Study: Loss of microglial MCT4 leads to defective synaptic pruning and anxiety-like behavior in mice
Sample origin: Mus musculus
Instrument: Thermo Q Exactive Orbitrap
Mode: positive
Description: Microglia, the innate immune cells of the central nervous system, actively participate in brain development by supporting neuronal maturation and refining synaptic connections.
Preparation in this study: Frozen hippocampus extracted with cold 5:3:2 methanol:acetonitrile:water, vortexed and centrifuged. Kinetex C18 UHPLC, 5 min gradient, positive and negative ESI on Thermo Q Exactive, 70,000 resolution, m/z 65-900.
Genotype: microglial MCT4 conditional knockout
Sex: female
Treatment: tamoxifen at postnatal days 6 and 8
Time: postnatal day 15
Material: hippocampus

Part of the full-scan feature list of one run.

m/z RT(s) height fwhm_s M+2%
779.544 202 3.9e3 11 -
817.556 202 3.6e3 7 -
88.060 202 2.9e3 4 -
898.555 202 2.3e3 8 -
89.393 202 2.3e3 4 -
401.346 202 2.2e3 9 -
792.494 202 2.1e3 10 -
105.954 203 2.2e4 5 -
156.042 203 7.1e3 5 -
848.542 203 2.4e3 11 -
90.977 203 9.1e4 2 -
336.326 204 1.3e4 3 -
74.071 204 8.1e4 2 -
138.058 204 3.0e3 7 -
90.977 205 1.5e5 3 -
89.507 205 3.1e3 4 -
89.617 205 2.4e3 4 -
89.841 205 2.4e3 3 -
170.097 206 3.8e5 10 -
69.045 206 2.5e5 7 -
153.139 206 1.8e5 17 -
84.044 206 7.0e4 5 -
103.955 206 6.5e4 6 44
344.280 206 6.1e4 8 -
74.097 206 4.3e4 4 -
483.076 206 4.1e4 3 33
122.925 206 3.8e4 4 -
79.990 206 3.4e4 4 -
467.102 206 2.8e4 2 22
324.244 206 2.2e4 8 -
136.022 206 1.5e4 46 -
106.951 206 1.4e4 2 -
84.058 206 1.2e4 9 -
242.284 206 9.4e3 8 -
258.900 206 9.3e3 3 -
162.626 206 7.6e3 6 -
94.065 206 6.6e3 3 -
88.112 206 6.3e3 5 -
155.155 206 6.3e3 8 -
445.120 206 5.9e3 3 -
84.911 206 4.9e3 3 -
81.988 206 3.6e3 4 -
125.084 206 3.2e3 10 -
70.042 206 3.0e3 4 -
151.123 206 2.5e3 17 -
148.994 206 2.8e3 5 -
90.977 207 1.2e5 6 -
113.071 207 1.1e5 5 -
81.045 207 9.1e4 2 -
84.045 207 6.7e4 8 -
100.063 207 4.7e4 2 -
140.082 207 4.3e4 2 -
85.040 207 3.5e4 2 -
99.055 207 2.9e4 3 -
72.068 207 1.6e4 2 -
95.060 207 1.4e4 3 -
85.076 207 1.2e4 3 -
179.093 207 1.2e4 2 -
98.071 207 1.1e4 3 -
97.076 207 8.7e3 3 -
110.071 207 5.3e3 2 -
102.055 207 3.0e3 4 -
132.987 207 2.8e3 12 -
94.053 207 2.6e3 4 -
233.105 207 2.4e3 8 -
69.045 207 2.0e5 2 -
146.975 207 6.9e3 17 -
146.988 207 3.1e3 5 -
110.522 208 3.1e3 14 -
89.841 208 2.7e3 4 -
873.543 208 2.6e3 14 -
217.105 209 4.6e3 8 -
381.352 209 7.8e3 3 -
89.617 209 3.0e3 4 -
866.529 209 2.8e3 10 -
551.632 209 2.3e3 7 -
135.003 209 2.3e3 14 -
153.139 210 1.9e5 3 -
81.045 210 1.6e5 2 -
113.071 210 1.1e5 4 -
145.986 210 9.1e4 20 47
103.955 210 7.4e4 7 -
140.082 210 7.2e4 2 -
100.063 210 6.9e4 2 -
85.040 210 6.4e4 2 -
99.055 210 5.5e4 2 -
105.954 210 3.2e4 10 -
74.097 210 2.9e4 3 -
72.068 210 2.3e4 3 -
144.978 210 2.0e4 9 -
179.093 210 1.9e4 2 -
145.980 210 1.5e4 14 -
76.039 210 1.5e4 3 -
98.071 210 1.3e4 3 -
71.061 210 1.2e4 3 -
788.523 210 9.6e3 15 -
147.978 210 9.4e3 7 -
288.290 210 9.1e3 9 -
117.066 210 8.5e3 4 -
375.215 210 7.3e3 4 -
110.071 210 7.1e3 4 -
75.055 210 6.8e3 2 -
796.583 210 6.4e3 8 -
87.092 210 5.6e3 3 -
87.062 210 4.9e3 4 -
89.841 210 3.2e3 2 -
87.055 210 3.0e3 14 -
758.223 210 2.9e3 18 -
276.872 210 2.6e3 6 -
824.554 210 2.5e3 5 -
125.108 210 2.4e3 22 -
896.540 210 2.4e3 14 -
111.039 210 2.3e3 12 -
742.536 210 2.3e3 6 -
112.051 210 2.2e3 12 -
643.588 210 2.2e3 4 -
718.575 210 2.2e3 9 -
799.545 211 1.3e4 4 -
820.526 211 1.2e4 5 -
728.522 211 1.1e4 6 -
304.285 211 7.5e3 10 -
256.152 211 5.4e3 7 -
846.542 211 5.4e3 8 -
81.393 211 4.1e3 3 -
121.966 211 3.1e3 20 -
89.393 211 2.8e3 6 -
839.636 211 2.7e3 7 -
610.185 211 2.4e3 3 -
358.217 212 4.1e4 7 5
83.058 212 7.5e3 9 -
494.810 212 2.5e3 12 -
144.990 212 4.6e3 17 -
810.505 212 2.2e3 13 -
69.045 213 2.3e5 9 -
812.521 213 5.0e3 20 -
391.285 213 4.0e3 2 -
771.070 213 3.5e3 4 -
413.267 213 3.4e3 2 -
836.613 213 2.8e3 11 -
83.065 213 2.6e3 3 -
429.241 213 2.2e3 2 -
918.542 213 2.1e3 9 -
781.594 213 2.1e3 4 -
84.619 213 6.7e3 5 -
87.062 213 5.2e3 7 -
89.617 213 3.1e3 9 -
89.841 213 3.0e3 8 -
88.060 213 2.8e3 11 -
805.053 213 2.6e3 8 -
747.514 213 2.6e3 11 -
153.139 214 1.6e5 5 -
393.298 214 7.2e4 2 -
371.316 214 1.2e4 2 -
144.978 214 1.2e4 8 -
837.522 214 2.8e3 9 -
114.066 214 7.9e4 2 -
74.071 214 5.6e4 2 -
74.097 214 5.5e4 6 -
101.075 214 2.3e3 4 -
140.082 217 3.1e4 2 -
179.093 217 2.1e4 2 -
366.374 217 5.9e3 4 -
120.056 217 5.7e3 3 -
148.087 217 4.6e3 2 -
149.083 217 4.3e3 4 -
312.326 217 4.0e3 3 -
104.107 217 1.7e5 4 -
90.977 217 1.2e5 8 -
84.045 217 6.9e4 9 -
122.925 217 4.8e4 6 -
110.020 217 4.1e4 13 -
79.990 217 3.9e4 9 -
401.343 217 1.1e4 4 -
106.951 217 1.0e4 12 -
124.923 217 7.6e3 5 -
190.912 217 6.7e3 10 -
84.911 217 4.4e3 4 -
174.938 217 3.3e3 11 -
138.058 217 3.2e3 3 -
99.092 217 2.6e3 5 -
156.043 218 3.7e3 9 -
125.084 218 2.4e3 11 -
89.393 218 2.3e3 6 -
290.848 218 6.9e3 5 -
122.547 218 4.5e3 5 -
85.076 218 4.2e3 5 -
101.075 218 2.7e3 6 -
191.961 218 2.1e3 6 -
170.097 219 4.3e5 8 -
153.139 219 2.3e5 6 -
69.045 219 2.1e5 4 -
114.066 219 1.0e5 4 -
74.071 219 1.0e5 2 -
103.955 219 4.9e4 6 -
74.060 219 2.6e4 13 -
213.147 219 1.5e4 35 -
274.873 219 1.4e4 5 -
258.900 219 9.9e3 3 -
207.124 219 9.3e3 43 -
152.022 219 8.4e3 4 -
359.241 219 8.2e3 7 -
242.926 219 6.2e3 4 -
81.393 219 4.8e3 6 -
410.848 219 4.4e3 2 -
173.079 219 4.1e3 6 -
184.112 219 3.5e3 10 -
286.311 219 3.1e3 18 -
342.861 219 3.1e3 8 -
292.846 219 3.1e3 13 -
368.353 219 2.8e3 6 -
526.758 219 2.8e3 5 -
179.064 219 2.7e3 14 -
81.617 219 2.6e3 10 -
138.058 219 2.6e3 4 -
778.538 219 2.6e3 12 -
384.348 219 2.5e3 6 -
643.588 219 2.3e3 6 -
152.057 219 2.3e3 3 -
860.615 219 2.2e3 5 -
610.186 219 2.2e3 7 -
872.539 220 4.6e3 17 -
704.523 220 2.2e3 14 -
746.511 220 6.0e3 12 -
702.214 220 4.6e3 2 -
89.617 220 3.5e3 3 -
88.060 220 2.6e3 3 -
550.629 221 4.4e3 20 -
442.797 221 3.6e3 10 -
81.988 221 3.4e3 14 -
276.872 221 3.2e3 4 -
112.051 221 3.0e3 4 -
230.140 221 2.7e3 34 -
510.784 221 2.7e3 13 -
358.835 221 2.5e3 14 -
457.278 221 2.4e3 23 -
74.097 222 5.9e4 7 -
101.067 222 2.6e3 12 -
104.107 222 1.8e5 2 -
84.045 222 6.8e4 4 -
114.066 222 6.8e4 4 -
88.112 222 1.2e4 3 -
342.337 222 5.1e3 5 -
354.286 222 3.3e3 17 -
338.342 223 4.3e4 3 -
100.063 223 9.2e3 3 -
749.532 225 9.9e3 2 -
81.393 225 5.9e3 3 -
808.077 225 3.4e3 4 -
726.538 225 3.2e3 10 -
153.139 225 2.8e5 3 -
792.554 225 6.7e4 3 24
750.544 225 2.8e4 3 -
768.554 225 2.7e4 3 -
814.537 225 2.1e4 3 -
724.528 225 2.1e4 3 -
86.951 225 1.9e4 3 -
772.527 225 1.3e4 3 -
783.070 225 1.1e4 3 -
84.619 225 1.1e4 3 -
811.603 225 1.1e4 3 -
834.599 225 9.7e3 3 -
736.576 225 9.5e3 3 -
776.558 225 8.8e3 2 -
746.606 225 8.4e3 3 -
794.062 225 7.5e3 3 -
796.583 225 6.3e3 2 -
772.079 225 5.6e3 3 -
740.523 225 5.5e3 2 -
838.632 225 5.2e3 2 -
98.984 225 4.6e3 3 -
817.558 225 4.6e3 2 -
790.623 225 4.5e3 2 -
394.296 225 3.5e3 2 -
770.061 225 3.3e3 3 -
527.297 225 3.3e3 2 -
81.505 225 3.2e3 3 -
428.374 225 3.1e3 8 -
747.513 225 2.9e3 4 -
836.612 225 2.8e3 3 -
780.046 225 2.5e3 10 -
87.399 225 2.2e3 7 -
90.977 226 2.9e5 2 -
158.964 226 1.3e5 2 -
757.557 226 1.7e4 3 -
731.607 226 1.0e4 2 -
132.003 226 6.5e5 1 -
104.107 226 4.6e5 2 -
194.118 226 3.7e5 1 -
118.086 226 2.7e5 3 -
808.584 226 2.2e5 5 -
806.570 226 2.0e5 5 -
734.569 226 2.0e5 4 -
88.076 226 1.7e5 1 -
195.020 227 7.2e5 4 -
204.020 227 6.9e5 2 -
112.518 227 5.8e5 4 -
223.015 227 5.5e5 2 -
339.904 227 4.0e5 1 -
176.144 227 3.6e5 4 -
732.554 227 3.5e5 4 -
501.807 227 3.3e5 2 -
140.962 227 2.9e5 3 -
65.019 227 2.9e5 1 -
165.114 227 2.9e5 1 -
108.081 227 2.8e5 1 -
148.112 227 1.6e5 2 -
524.371 227 1.3e5 1 -
219.033 227 4.4e5 2 -
112.967 227 4.4e5 3 -
286.892 227 4.1e5 2 -
105.954 227 3.2e5 3 -
96.972 227 1.5e5 2 -
430.748 227 7.3e5 3 -
161.995 227 6.9e5 3 -
72.937 227 6.4e5 2 -
332.911 227 6.3e5 2 -
246.862 227 6.1e5 3 -
102.030 227 5.8e5 1 -
132.032 227 5.6e5 3 -
114.558 227 3.8e5 5 -
563.777 227 3.8e5 2 -
126.956 227 3.5e5 4 -
478.330 227 3.0e5 3 -
505.749 227 3.0e5 3 -
142.984 227 2.7e5 3 -
94.547 227 2.3e5 4 -
167.986 227 1.4e5 3 -
135.992 228 7.0e5 4 -
129.959 228 6.7e5 4 -
406.747 228 6.6e5 1 -
359.819 228 6.4e5 3 -
171.006 228 6.3e5 8 -
178.027 228 6.1e5 3 -
400.845 228 5.8e5 3 -
433.819 228 5.7e5 3 -
190.957 228 5.2e5 2 -
296.146 228 5.2e5 4 -
188.958 228 5.0e5 2 -
290.887 228 4.9e5 3 -
112.518 228 4.9e5 1 -
209.043 228 4.5e5 6 -
310.948 228 4.4e5 4 -
103.037 228 4.4e5 4 -
94.546 228 3.9e5 8 -
405.824 228 3.9e5 3 -
432.257 228 3.8e5 5 -
230.890 228 3.5e5 3 -
423.740 228 3.2e5 4 -
123.551 228 3.1e5 5 -
491.713 228 2.9e5 3 -
472.735 228 2.6e5 2 -
315.941 228 2.5e5 3 -
168.994 228 2.5e5 2 -
269.921 228 2.3e5 3 -
164.991 228 2.3e5 2 -
145.981 228 2.2e5 4 -
211.011 228 2.1e5 2 -
733.556 228 2.1e5 5 -
206.014 228 2.1e5 3 -
324.925 228 2.1e5 2 -
69.994 228 2.1e5 6 -
197.013 228 1.9e5 6 -
69.495 228 1.8e5 4 -
154.978 228 1.8e5 4 -
172.976 228 1.4e5 2 -
431.824 228 1.3e5 2 -
169.006 228 6.1e5 4 -
227.010 228 5.5e5 4 -
400.271 228 4.1e5 4 -
143.061 228 3.5e5 6 -
305.900 228 3.2e5 3 -
95.973 228 3.0e5 4 -
414.254 228 2.5e5 2 -
195.513 228 2.0e5 3 -
95.044 228 6.3e5 3 -
127.967 228 5.2e5 4 -
300.920 228 5.2e5 4 -
156.994 228 5.0e5 4 -
313.929 228 5.0e5 3 -
98.961 228 4.9e5 4 -
310.162 228 4.7e5 4 -
167.982 228 4.2e5 3 -
89.001 228 3.7e5 2 -
466.705 228 3.3e5 3 -
242.022 228 3.2e5 4 -
316.936 228 3.1e5 2 -
336.909 228 2.8e5 3 -
288.641 228 2.6e5 3 -
234.459 228 2.5e5 4 -
142.959 228 2.5e5 4 -
213.011 228 2.5e5 3 -
483.727 228 2.5e5 2 -
131.023 228 2.4e5 5 -
73.532 228 2.2e5 9 -
230.005 228 2.1e5 2 -
100.957 228 2.1e5 3 -
134.032 228 2.1e5 3 -
211.004 228 2.0e5 3 -
197.001 228 1.9e5 5 -
82.019 228 1.6e5 3 -
